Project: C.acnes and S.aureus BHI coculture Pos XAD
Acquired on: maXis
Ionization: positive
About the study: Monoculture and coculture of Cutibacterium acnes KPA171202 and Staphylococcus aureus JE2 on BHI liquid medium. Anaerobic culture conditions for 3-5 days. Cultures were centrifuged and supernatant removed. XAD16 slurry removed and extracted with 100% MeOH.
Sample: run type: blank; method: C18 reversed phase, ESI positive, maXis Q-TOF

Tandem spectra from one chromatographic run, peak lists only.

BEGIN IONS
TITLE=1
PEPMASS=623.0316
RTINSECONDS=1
269.935 36
289.943 58
329.957 36
331.954 119
333.950 37
351.960 85
352.946 36
353.958 37
373.965 35
393.969 212
395.966 36
413.976 139
415.972 141
455.987 181
457.984 64
475.992 210
477.988 370
478.989 53
540.006 999
541.008 116
558.016 324
559.018 38
623.032 968
END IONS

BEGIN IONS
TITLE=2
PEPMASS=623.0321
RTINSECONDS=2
289.945 64
290.925 39
331.953 122
333.949 42
351.961 75
353.955 43
393.970 211
395.966 44
413.978 125
415.972 139
455.987 202
457.982 50
475.993 213
477.989 372
478.988 49
540.006 958
541.010 106
558.016 328
559.021 39
623.032 999
END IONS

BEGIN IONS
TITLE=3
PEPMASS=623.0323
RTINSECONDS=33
125.991 35
287.946 37
289.942 69
290.927 43
291.937 43
329.957 35
331.953 119
351.959 95
353.954 51
373.963 40
393.970 221
395.965 41
413.975 148
415.973 115
455.987 191
457.982 68
475.994 227
477.990 364
478.988 44
540.006 999
541.009 111
558.016 332
559.020 36
623.032 935
END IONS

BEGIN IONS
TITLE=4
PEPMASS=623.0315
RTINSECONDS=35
289.942 64
290.926 40
291.939 36
329.958 43
331.954 102
351.959 89
353.955 40
373.968 39
393.970 202
395.966 47
413.977 148
415.971 137
455.987 193
457.983 68
475.992 209
477.989 364
478.989 43
540.006 999
541.008 132
558.016 316
559.021 36
623.031 962
END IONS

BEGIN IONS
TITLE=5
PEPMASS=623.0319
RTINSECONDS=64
247.933 38
269.936 42
287.949 38
289.942 74
290.926 46
331.952 141
333.954 42
351.960 93
352.944 37
353.954 47
373.966 47
393.969 227
395.966 51
413.976 161
415.972 172
455.987 180
457.983 74
475.993 240
477.988 415
478.991 40
540.006 992
541.010 113
558.016 344
559.019 37
623.032 999
END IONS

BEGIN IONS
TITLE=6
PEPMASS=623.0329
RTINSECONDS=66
269.937 35
289.943 67
290.925 37
291.938 34
311.948 35
331.953 126
351.959 67
352.945 34
353.955 49
373.961 41
393.970 193
413.977 158
415.973 143
455.987 199
457.983 74
475.992 222
477.989 370
478.985 56
540.006 999
541.005 91
558.016 333
559.018 37
623.031 905
END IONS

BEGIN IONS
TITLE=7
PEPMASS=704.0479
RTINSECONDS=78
434.775 59
461.148 59
480.098 56
503.166 58
517.999 55
582.028 57
607.204 55
608.200 140
622.039 62
644.011 999
645.013 132
685.983 55
END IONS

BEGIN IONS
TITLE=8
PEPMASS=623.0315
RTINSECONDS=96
125.993 37
269.938 51
287.946 50
289.943 75
290.926 45
291.938 41
311.948 37
329.956 42
331.955 117
333.950 46
351.960 80
353.955 48
373.963 40
393.970 241
395.966 43
413.975 132
415.971 117
455.987 197
457.984 63
475.992 217
477.989 371
478.990 43
540.006 995
541.009 120
558.016 357
559.019 51
623.032 999
END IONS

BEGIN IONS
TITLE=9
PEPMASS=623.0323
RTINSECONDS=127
287.947 37
289.942 67
290.926 34
291.939 45
329.955 43
331.953 97
333.952 38
351.961 76
352.946 38
353.954 50
373.967 34
393.971 213
395.966 41
413.976 152
415.972 134
455.986 209
457.984 59
475.995 182
477.989 396
478.986 41
540.005 999
541.008 102
558.015 305
623.031 925
END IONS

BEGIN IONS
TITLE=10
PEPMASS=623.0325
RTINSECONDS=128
125.994 34
269.937 41
287.948 50
289.944 86
291.937 39
331.953 106
333.948 39
349.963 37
351.960 89
353.958 52
373.963 36
393.971 227
395.965 53
413.977 140
415.973 118
455.987 197
457.984 57
475.995 208
477.989 407
478.987 36
540.006 999
541.008 131
558.016 317
559.018 42
623.032 990
END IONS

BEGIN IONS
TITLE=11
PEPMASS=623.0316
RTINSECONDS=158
269.936 38
287.949 37
289.941 70
290.927 41
291.939 38
331.953 146
333.952 37
351.959 83
353.954 47
373.964 44
391.973 43
393.970 214
395.965 48
413.977 151
415.972 141
455.987 181
457.981 70
475.995 235
477.988 371
478.986 36
540.006 999
541.008 131
558.017 349
602.019 45
623.032 955
END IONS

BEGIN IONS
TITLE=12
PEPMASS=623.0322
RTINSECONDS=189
269.938 37
287.948 49
289.944 64
290.926 49
291.939 34
329.956 41
331.954 117
349.966 38
351.959 104
353.953 44
373.960 34
391.974 35
393.969 235
395.968 41
413.976 162
415.972 137
416.955 38
455.988 196
457.979 61
475.993 190
477.989 412
478.984 45
540.006 999
541.010 117
558.017 361
559.017 48
623.033 951
END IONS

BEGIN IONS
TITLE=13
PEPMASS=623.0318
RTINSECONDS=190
125.993 41
269.938 37
289.943 69
290.928 46
291.937 43
331.953 117
351.961 83
353.954 47
373.964 36
393.970 229
395.969 35
413.978 163
415.973 120
455.985 203
457.983 59
475.994 223
477.990 434
478.986 44
540.006 980
541.009 123
558.016 334
559.021 37
623.032 999
END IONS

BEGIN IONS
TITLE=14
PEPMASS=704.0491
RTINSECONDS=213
153.063 48
155.073 48
217.084 46
324.936 47
361.159 46
364.990 55
476.727 67
513.195 47
602.027 65
607.203 76
622.022 109
644.010 999
645.012 175
END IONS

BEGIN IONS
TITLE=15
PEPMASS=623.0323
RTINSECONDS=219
269.936 47
287.946 43
289.946 65
290.926 44
311.951 35
329.958 37
331.955 114
333.949 40
351.959 81
353.955 46
373.963 35
391.972 35
393.970 210
395.966 45
413.976 145
415.972 137
455.987 211
457.983 59
475.993 231
477.989 405
478.988 50
540.005 999
541.009 108
558.017 358
559.023 40
623.032 948
END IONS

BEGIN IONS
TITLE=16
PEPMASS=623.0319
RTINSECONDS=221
125.993 44
269.937 42
287.946 34
289.942 67
290.925 37
331.953 115
351.961 73
353.957 42
393.970 222
395.966 59
413.977 138
415.972 146
455.986 191
457.980 73
475.993 223
477.988 401
478.988 55
540.006 999
541.008 140
558.017 314
559.021 34
623.031 967
END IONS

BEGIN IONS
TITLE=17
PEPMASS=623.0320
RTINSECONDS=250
245.937 35
269.936 52
287.947 42
289.944 63
290.928 39
291.939 36
329.957 45
331.954 117
333.949 39
351.961 79
353.954 39
373.964 42
393.969 242
395.966 47
413.976 144
415.972 172
455.988 183
457.982 68
475.993 250
477.990 408
478.985 46
540.007 999
541.010 115
558.016 347
623.032 953
END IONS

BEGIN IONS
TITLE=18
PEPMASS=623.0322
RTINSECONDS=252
269.937 36
287.949 35
289.943 78
290.926 41
291.937 45
329.955 56
331.953 145
333.949 36
351.960 97
353.957 43
373.966 53
393.971 221
395.967 38
413.977 140
415.972 135
455.987 182
457.982 67
475.994 265
477.990 422
478.990 45
540.006 999
541.008 117
558.017 329
559.018 50
623.033 955
END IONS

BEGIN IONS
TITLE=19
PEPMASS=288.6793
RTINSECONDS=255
110.073 713
111.077 102
116.072 156
117.074 36
123.058 43
138.067 52
178.134 284
179.135 69
183.152 61
206.129 107
223.156 999
224.157 124
233.138 31
251.151 656
252.152 93
END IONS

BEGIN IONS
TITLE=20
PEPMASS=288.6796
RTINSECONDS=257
110.073 999
111.074 40
116.072 329
138.067 51
178.135 352
179.141 32
183.149 57
206.130 73
223.155 900
224.157 145
234.121 36
251.150 504
252.155 86
END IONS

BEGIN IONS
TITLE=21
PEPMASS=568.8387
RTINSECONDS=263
129.106 35
183.153 34
213.085 67
226.119 182
227.126 35
229.151 45
230.115 999
231.117 140
339.201 78
340.202 44
371.189 31
468.243 261
469.247 100
END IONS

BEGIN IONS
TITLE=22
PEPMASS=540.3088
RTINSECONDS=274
126.093 96
136.080 67
141.107 153
155.116 128
183.116 164
195.110 69
197.141 64
200.140 618
201.142 181
205.101 64
211.148 84
212.103 79
213.091 76
215.137 999
216.143 131
228.144 113
229.089 71
229.150 90
230.121 65
244.126 79
260.148 92
280.178 71
308.193 145
309.198 75
311.117 63
312.196 90
316.183 106
317.195 62
325.197 97
382.229 65
391.238 145
409.235 112
513.372 69
519.290 142
537.305 105
538.287 65
END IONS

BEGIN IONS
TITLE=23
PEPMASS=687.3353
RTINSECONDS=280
101.077 54
152.058 76
155.119 43
167.081 56
184.100 48
185.095 53
189.086 82
211.144 47
212.106 142
215.070 56
215.140 74
217.085 170
223.151 84
227.133 56
229.156 999
230.116 70
230.157 109
244.129 62
251.157 58
258.099 44
288.120 103
292.122 48
309.144 54
331.166 50
332.171 46
385.188 51
419.188 44
423.229 57
439.295 124
440.250 159
454.278 45
525.740 44
534.220 70
623.032 222
624.039 51
647.300 127
END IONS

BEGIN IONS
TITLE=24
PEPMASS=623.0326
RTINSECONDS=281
269.936 42
287.949 49
289.943 76
290.927 43
291.938 38
309.952 51
311.947 34
329.958 49
331.952 119
333.951 45
351.961 91
353.956 40
373.963 37
393.970 235
395.966 43
413.977 145
415.971 150
455.987 210
457.984 70
475.995 234
477.989 396
478.988 40
540.006 999
541.009 110
558.017 307
623.032 944
END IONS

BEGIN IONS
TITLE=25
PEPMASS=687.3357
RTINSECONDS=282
110.073 95
113.056 36
115.087 36
129.101 38
147.076 54
167.025 38
167.080 100
173.061 38
183.148 90
187.107 53
189.089 64
212.102 233
217.083 213
226.116 59
229.154 999
230.116 64
230.158 97
288.129 46
343.193 69
364.165 34
419.191 41
422.159 36
440.251 238
461.291 34
484.216 35
498.201 38
499.194 41
534.232 107
555.337 35
583.255 36
619.273 38
622.034 120
623.025 118
624.017 52
629.318 34
647.306 66
END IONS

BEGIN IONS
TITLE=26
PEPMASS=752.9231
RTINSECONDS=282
129.104 83
147.080 80
169.137 74
215.140 999
216.142 176
217.115 96
226.125 173
229.153 126
230.085 66
230.115 71
298.174 66
312.191 67
316.185 190
331.156 82
340.167 154
402.076 61
409.247 92
413.197 65
453.246 254
487.201 73
494.287 61
522.262 88
545.305 82
607.342 72
610.349 66
620.347 89
622.031 154
625.374 91
635.346 145
637.340 84
638.348 132
639.352 87
653.364 271
654.367 143
701.246 66
707.279 71
END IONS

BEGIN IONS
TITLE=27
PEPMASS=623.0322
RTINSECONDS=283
269.936 34
287.948 36
289.943 67
290.924 43
291.939 36
329.959 48
331.954 105
333.949 38
351.960 103
353.956 34
373.964 44
393.971 210
395.966 37
411.981 33
413.978 149
415.972 120
455.987 211
457.984 75
475.994 220
477.989 413
478.989 38
540.006 999
541.009 130
558.018 329
559.022 37
623.032 989
END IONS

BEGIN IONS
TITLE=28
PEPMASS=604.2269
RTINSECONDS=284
112.044 43
126.024 40
126.064 39
132.987 39
164.910 53
171.112 44
173.084 44
175.069 45
177.097 38
183.090 160
184.076 494
185.077 58
190.086 39
198.126 49
199.079 50
201.128 39
224.126 37
227.117 43
229.098 999
230.100 154
231.089 47
236.159 44
255.118 62
256.116 96
259.094 160
261.918 37
276.171 36
277.015 43
283.134 43
284.134 65
316.905 40
338.203 36
381.969 42
504.225 42
526.249 54
599.310 37
END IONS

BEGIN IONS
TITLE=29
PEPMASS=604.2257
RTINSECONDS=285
129.104 48
130.051 49
136.074 42
148.061 39
171.073 32
173.094 36
183.089 154
184.044 49
184.076 396
185.078 73
223.075 38
227.113 35
229.097 999
229.157 52
230.103 151
231.118 31
239.145 42
241.088 52
244.172 35
245.127 38
255.110 47
259.091 100
260.100 39
265.098 42
277.111 31
328.135 36
END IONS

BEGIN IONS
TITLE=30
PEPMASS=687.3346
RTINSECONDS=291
167.079 34
169.098 35
183.154 32
189.090 42
212.104 238
213.114 32
217.082 211
229.155 999
230.158 69
231.161 58
288.120 63
309.147 41
326.203 36
332.159 32
343.196 43
423.220 40
428.186 30
440.251 214
441.256 43
516.208 63
534.216 172
535.222 38
553.333 36
623.036 37
END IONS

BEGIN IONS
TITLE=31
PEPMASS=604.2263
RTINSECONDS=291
130.068 38
183.091 135
184.077 488
185.080 100
185.165 40
188.071 82
227.108 43
229.098 999
230.100 182
231.110 63
241.078 37
255.117 50
257.087 49
259.098 79
265.101 41
277.103 48
310.120 33
328.125 67
457.173 41
END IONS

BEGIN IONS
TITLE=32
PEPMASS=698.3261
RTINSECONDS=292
110.070 51
134.049 73
171.058 69
182.087 51
189.085 82
198.130 54
211.146 69
212.099 75
213.086 76
214.109 78
217.081 242
229.156 999
230.113 135
244.126 71
245.109 81
286.138 51
288.118 135
309.146 53
326.209 64
340.148 78
341.163 62
366.199 66
401.176 51
440.250 210
445.269 58
458.827 53
462.231 106
471.211 81
487.278 52
534.208 73
583.327 63
622.026 128
623.036 79
635.257 58
641.164 53
674.342 52
END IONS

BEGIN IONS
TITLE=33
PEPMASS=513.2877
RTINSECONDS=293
98.066 30
120.083 82
121.089 32
126.021 46
126.057 44
167.116 48
171.151 254
195.116 46
199.148 46
209.098 44
217.132 111
218.141 30
227.105 119
227.133 34
233.164 30
245.114 999
246.121 64
247.124 56
335.237 44
337.250 58
342.181 230
343.179 47
353.244 30
355.166 46
358.206 121
427.272 139
428.277 51
455.264 257
456.272 68
462.274 174
472.293 107
486.266 44
END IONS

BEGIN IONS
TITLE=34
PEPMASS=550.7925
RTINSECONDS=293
129.107 44
133.060 41
155.084 117
170.046 42
171.076 41
183.151 83
184.153 43
213.014 42
213.090 180
214.093 47
216.125 37
217.090 41
217.134 94
227.106 39
230.113 999
231.122 46
235.147 165
236.151 95
245.133 115
252.137 89
282.111 37
303.105 40
337.228 189
338.225 78
365.219 117
396.034 47
399.208 49
400.183 44
473.141 37
484.276 57
512.281 39
END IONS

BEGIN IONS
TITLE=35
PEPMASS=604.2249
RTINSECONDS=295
130.066 45
159.093 73
183.092 126
184.076 544
185.080 50
188.070 48
227.117 48
229.097 999
230.102 146
241.078 54
255.108 48
257.091 60
259.092 61
328.123 43
457.171 57
END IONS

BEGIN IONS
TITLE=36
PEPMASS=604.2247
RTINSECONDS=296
130.065 36
148.059 56
156.084 58
159.091 38
183.092 112
184.074 470
185.084 37
188.067 31
213.088 30
227.121 32
229.098 999
230.101 160
231.104 34
241.082 53
255.122 45
259.093 93
265.097 37
328.122 43
457.169 33
END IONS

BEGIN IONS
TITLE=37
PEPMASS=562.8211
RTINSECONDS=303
116.074 88
118.087 176
120.083 188
167.125 100
171.151 519
173.130 89
195.108 80
199.109 564
199.146 249
200.112 102
200.147 135
209.095 122
217.133 261
227.103 999
228.110 82
229.118 449
245.128 415
247.129 89
326.168 244
342.182 248
344.182 743
345.182 165
355.168 79
358.218 137
375.249 83
427.276 223
428.269 79
453.218 92
455.267 364
456.262 160
472.290 342
473.288 83
486.280 232
555.266 79
555.322 247
560.254 120
END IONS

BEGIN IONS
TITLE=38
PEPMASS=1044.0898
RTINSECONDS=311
212.144 33
229.155 45
230.111 53
245.114 999
246.112 103
274.093 76
341.178 30
342.194 36
344.179 49
355.164 55
356.154 34
373.175 74
374.181 32
455.226 32
455.282 30
486.266 33
560.270 33
583.323 173
584.338 70
706.893 33
764.440 32
796.575 36
827.428 237
828.424 107
829.407 40
865.479 33
970.227 31
998.494 32
1037.491 33
END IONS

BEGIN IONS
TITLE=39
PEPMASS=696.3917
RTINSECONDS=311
120.082 54
197.130 103
200.138 392
201.146 85
217.140 47
227.102 54
228.139 55
229.154 40
230.109 48
235.115 45
244.130 118
245.114 999
246.122 172
247.122 60
256.136 50
296.202 41
314.186 79
320.122 44
342.182 140
355.167 54
369.101 41
409.239 50
428.303 43
440.251 72
455.267 88
511.251 42
554.239 46
583.326 221
584.331 57
620.338 50
622.038 105
623.031 45
626.383 44
638.355 78
673.242 41
694.310 47
END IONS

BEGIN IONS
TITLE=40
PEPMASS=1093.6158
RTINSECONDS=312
116.075 62
152.061 89
197.130 82
199.111 131
201.120 61
204.089 136
227.100 156
229.115 85
230.115 69
245.088 92
316.144 58
332.159 77
343.197 76
344.091 58
344.182 999
345.185 138
346.164 63
472.203 59
472.233 120
489.215 62
583.320 258
584.335 71
585.323 70
631.369 62
654.389 68
657.288 68
702.307 76
792.323 74
926.515 353
927.498 194
928.503 116
993.450 71
1054.168 63
1066.185 62
1090.381 83
1091.401 82
END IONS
